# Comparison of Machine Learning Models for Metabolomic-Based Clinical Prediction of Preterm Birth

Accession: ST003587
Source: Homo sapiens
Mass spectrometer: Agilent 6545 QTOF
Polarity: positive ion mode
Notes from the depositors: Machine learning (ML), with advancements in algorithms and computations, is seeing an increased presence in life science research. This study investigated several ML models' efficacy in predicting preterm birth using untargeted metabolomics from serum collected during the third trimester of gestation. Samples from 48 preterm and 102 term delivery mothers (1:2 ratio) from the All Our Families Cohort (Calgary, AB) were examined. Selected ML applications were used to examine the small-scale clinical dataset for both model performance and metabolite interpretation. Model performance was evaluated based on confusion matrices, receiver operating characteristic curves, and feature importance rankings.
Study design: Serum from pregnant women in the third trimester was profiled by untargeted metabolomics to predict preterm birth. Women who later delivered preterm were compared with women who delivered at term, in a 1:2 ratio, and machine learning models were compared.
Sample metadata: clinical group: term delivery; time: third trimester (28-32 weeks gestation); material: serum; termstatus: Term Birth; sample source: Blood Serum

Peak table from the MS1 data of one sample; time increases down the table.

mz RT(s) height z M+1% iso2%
229.552 131 1.2e3 - - -
101.060 131 8.2e2 - - -
110.060 131 1.8e3 - - -
655.196 131 9.9e2 1 33 -
174.523 131 8.3e2 - - -
186.074 132 8.2e2 - - -
124.076 132 7.2e2 - - -
139.036 132 1.9e3 - - -
240.084 132 1.4e3 - - -
99.044 133 1.6e3 - - -
124.028 133 1.8e3 - - -
155.001 134 2.0e3 - - -
247.049 134 1.7e3 - - -
157.047 134 2.6e3 - - -
98.518 134 8.3e2 - - -
320.095 134 1.0e3 - - -
98.060 134 5.5e2 - - -
171.063 135 3.1e3 - - -
228.066 135 6.7e2 - - -
204.123 135 8.8e2 - - -
156.009 136 6.1e2 - - -
120.042 137 5.6e2 - - -
247.128 138 1.0e3 - - -
216.196 139 8.1e2 - - -
237.112 140 7.8e2 - - -
104.008 140 6.8e2 - - -
61.007 140 1.2e3 - - -
203.089 140 7.5e2 - - -
141.958 141 3.8e3 - - -
155.068 141 8.1e2 - - -
149.021 141 7.7e2 - - -
182.985 141 1.1e3 - - -
160.096 142 7.9e2 - - -
164.032 143 1.1e3 - - -
81.521 143 1.1e3 - - -
188.127 144 6.0e2 - - -
228.969 144 6.0e2 - - -
239.138 145 7.0e2 - - -
367.149 145 6.2e2 - - -
130.086 145 3.6e3 - - -
229.104 145 1.1e3 - - -
224.089 145 1.0e3 - - -
164.920 145 6.9e2 - - -
279.100 145 6.4e2 - - -
334.173 145 5.7e2 - - -
157.096 146 3.6e3 - - -
111.092 146 2.1e3 - - -
234.133 146 3.6e3 - - -
94.065 146 6.0e2 - - -
202.144 147 1.7e3 - - -
247.105 147 8.1e2 - - -
305.084 147 7.8e2 - - -
201.073 147 1.6e3 - - -
136.076 147 1.2e3 - - -
192.065 147 1.1e3 - - -
163.034 148 2.0e3 - - -
195.082 148 3.7e3 - - -
168.063 148 1.7e3 - - -
227.186 149 1.3e3 - - -
215.052 149 9.2e2 - - -
275.109 149 1.1e3 - - -
365.166 150 6.2e2 - - -
226.104 150 1.2e3 - - -
225.123 150 1.2e3 - - -
243.083 151 2.4e3 - - -
172.096 151 2.0e3 - - -
211.107 151 6.3e2 - - -
471.230 151 1.6e3 - - -
119.072 151 1.1e3 - - -
185.078 152 2.2e3 - - -
250.038 152 1.3e3 - - -
210.050 152 3.6e3 - - -
118.065 152 7.9e2 - - -
231.029 152 1.5e3 - - -
202.047 152 8.4e2 - - -
105.044 152 6.4e2 - - -
148.076 152 6.2e2 - - -
282.119 153 1.9e3 1 18 -
283.165 153 1.6e3 - - -
93.070 153 1.6e3 - - -
280.091 153 7.3e2 - - -
77.039 153 2.7e3 - - -
105.070 153 1.3e3 - - -
296.080 153 9.8e2 - - -
191.079 153 7.8e2 - - -
167.068 153 6.6e2 - - -
91.054 153 2.8e3 - - -
328.138 153 1.8e3 - - -
98.060 153 6.1e2 - - -
102.046 154 1.3e3 - - -
175.107 154 1.2e3 - - -
279.131 154 8.5e2 - - -
310.127 154 6.8e2 - - -
273.094 155 7.9e2 - - -
87.081 155 1.9e3 - - -
105.090 155 6.3e2 - - -
211.057 155 6.0e2 - - -
118.047 156 2.8e3 - - -
92.536 156 2.4e3 - - -
265.154 156 1.2e3 - - -
